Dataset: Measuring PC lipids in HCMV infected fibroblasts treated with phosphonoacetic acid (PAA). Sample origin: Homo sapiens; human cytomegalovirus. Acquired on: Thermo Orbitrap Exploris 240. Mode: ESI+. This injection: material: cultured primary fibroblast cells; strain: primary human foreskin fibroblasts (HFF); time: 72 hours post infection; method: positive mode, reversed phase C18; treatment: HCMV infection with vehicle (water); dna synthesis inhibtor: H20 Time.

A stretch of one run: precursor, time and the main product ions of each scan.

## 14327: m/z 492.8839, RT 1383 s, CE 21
257.7949 9
257.2415 9
186.8240 9
158.9639 19
102.1276 100

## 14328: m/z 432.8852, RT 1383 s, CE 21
242.8235 24
234.0598 22
224.0034 22
203.0851 100
166.0730 22
158.0246 19
85.1092 19

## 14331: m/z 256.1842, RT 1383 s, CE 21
256.1841 100
194.0094 10
185.1604 1
87.1126 1
52.0755 1
50.0785 1

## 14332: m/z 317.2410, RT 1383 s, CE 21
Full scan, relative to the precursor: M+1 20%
311.2928 25
246.4604 27
102.1278 100
78.3506 25
58.1997 23
51.8589 21

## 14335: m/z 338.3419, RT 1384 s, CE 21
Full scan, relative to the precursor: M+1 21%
338.3416 100
266.9605 11
228.7431 10
204.1285 11
203.0852 81
152.8459 9
120.9014 9

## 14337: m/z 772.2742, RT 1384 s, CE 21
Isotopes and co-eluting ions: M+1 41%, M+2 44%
772.2752 100
344.7279 46
333.9908 54
98.1341 46
95.8649 46

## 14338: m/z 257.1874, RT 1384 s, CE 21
257.1873 100
195.0125 9
192.7820 7
149.0878 6
94.8569 7
91.8620 6
84.9659 6
56.8992 6

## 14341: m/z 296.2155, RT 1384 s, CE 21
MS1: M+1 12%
296.2153 100
207.1858 48
205.8891 4
125.1074 20
90.9768 13

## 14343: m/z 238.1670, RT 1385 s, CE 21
238.1667 100
219.9631 7
134.9460 7
132.0887 24
131.0855 23
67.9851 8
59.0362 7

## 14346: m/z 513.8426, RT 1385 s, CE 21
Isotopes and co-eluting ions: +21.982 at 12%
374.1971 22
314.1682 16
203.0850 100
150.8926 20
101.9615 18
78.8729 17

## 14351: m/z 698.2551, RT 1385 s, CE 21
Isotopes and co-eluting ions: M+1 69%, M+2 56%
698.2546 100
505.6557 19
408.4241 17
369.1220 36
295.1029 25
239.0949 42
226.9343 17
225.0434 20
221.0845 42
216.8048 18
177.8773 18
149.0448 34
89.9311 20
80.0665 21

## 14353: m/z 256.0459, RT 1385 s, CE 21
256.0455 100
202.0899 10
194.0092 69

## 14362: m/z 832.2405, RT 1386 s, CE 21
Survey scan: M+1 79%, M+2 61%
832.2394 100
730.1624 6
707.0050 5
612.1469 5
429.0878 7
415.0376 7
359.0302 9
356.0702 6
355.0701 57
299.0616 17
285.0107 9
281.0507 10
239.0949 6
225.0447 8
221.0843 14
155.1102 5
149.0454 7

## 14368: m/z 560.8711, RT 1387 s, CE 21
474.4277 13
425.8446 14
371.6624 16
328.8331 15
203.0859 100
158.9639 18
105.9216 13
84.1208 13
74.9051 13

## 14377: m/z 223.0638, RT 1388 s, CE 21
223.0635 100
206.1169 16
164.9206 16
149.0231 21
129.8618 14
90.9189 13

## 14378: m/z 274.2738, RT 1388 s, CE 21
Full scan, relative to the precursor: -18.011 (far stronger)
274.2743 100
203.8067 14
113.0179 12
79.1105 14

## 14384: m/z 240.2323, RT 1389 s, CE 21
240.2325 100
202.2338 23
106.9346 22
58.0898 25

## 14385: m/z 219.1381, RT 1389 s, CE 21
219.1383 100
113.9534 21
85.1110 19
73.0379 24

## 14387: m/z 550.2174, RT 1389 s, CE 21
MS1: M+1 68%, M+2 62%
311.9602 100
275.0474 83
263.2588 88
167.1673 97
164.9220 90
104.0678 98
74.9330 92
66.0429 80

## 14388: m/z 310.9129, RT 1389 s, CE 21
307.1308 42
207.1855 100
125.1072 69
65.9293 49
60.0791 46

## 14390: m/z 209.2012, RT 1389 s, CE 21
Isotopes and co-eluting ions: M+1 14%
209.2011 100
203.0853 11
109.9345 1
109.1149 1
108.0537 2
102.0857 2
72.0313 1
71.0423 1
66.0124 2
65.0268 1

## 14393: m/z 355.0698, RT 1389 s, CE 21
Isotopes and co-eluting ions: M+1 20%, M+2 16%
355.0705 100
285.0101 22
203.0855 42
105.8162 8
104.7422 8
54.8799 8
54.2834 8

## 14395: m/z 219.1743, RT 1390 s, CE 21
219.1743 100
215.1002 6
203.0828 7
202.0776 40
173.8443 7
84.1180 5
62.8953 7
50.9406 7
48.9542 6

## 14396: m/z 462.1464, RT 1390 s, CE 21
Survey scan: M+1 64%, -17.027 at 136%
329.2599 14
226.8229 16
203.0833 18
202.0775 100
182.9379 14
104.9316 15

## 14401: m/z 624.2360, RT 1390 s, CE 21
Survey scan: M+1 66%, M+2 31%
624.2361 80
496.3600 18
295.1032 29
245.0766 17
233.8871 21
230.9636 20
221.0838 30
203.0835 20
202.0775 100
139.1080 20
103.9971 19

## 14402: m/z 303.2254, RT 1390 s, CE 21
202.0776 100
127.1312 19
102.1278 45
54.0725 14

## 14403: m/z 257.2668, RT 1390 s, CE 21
257.2668 100
226.0870 5
203.0852 5
202.0775 31
195.0120 7
146.8521 6
76.0103 5
69.0380 5
50.9652 5

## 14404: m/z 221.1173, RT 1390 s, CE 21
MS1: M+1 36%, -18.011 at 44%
221.1172 100
202.0774 37
165.0548 12
156.8812 8
106.9758 10
90.9767 10
51.0624 8

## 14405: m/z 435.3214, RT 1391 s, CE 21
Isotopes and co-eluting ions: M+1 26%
363.9863 16
347.8189 15
242.2031 14
203.0828 17
202.0776 100
138.8179 15
131.1195 16
88.1021 13

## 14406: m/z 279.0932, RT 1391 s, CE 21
279.0930 68
202.0777 67
200.1452 11
167.0340 26
149.0232 100
98.0449 9
94.0570 12
57.0698 12
51.0518 9
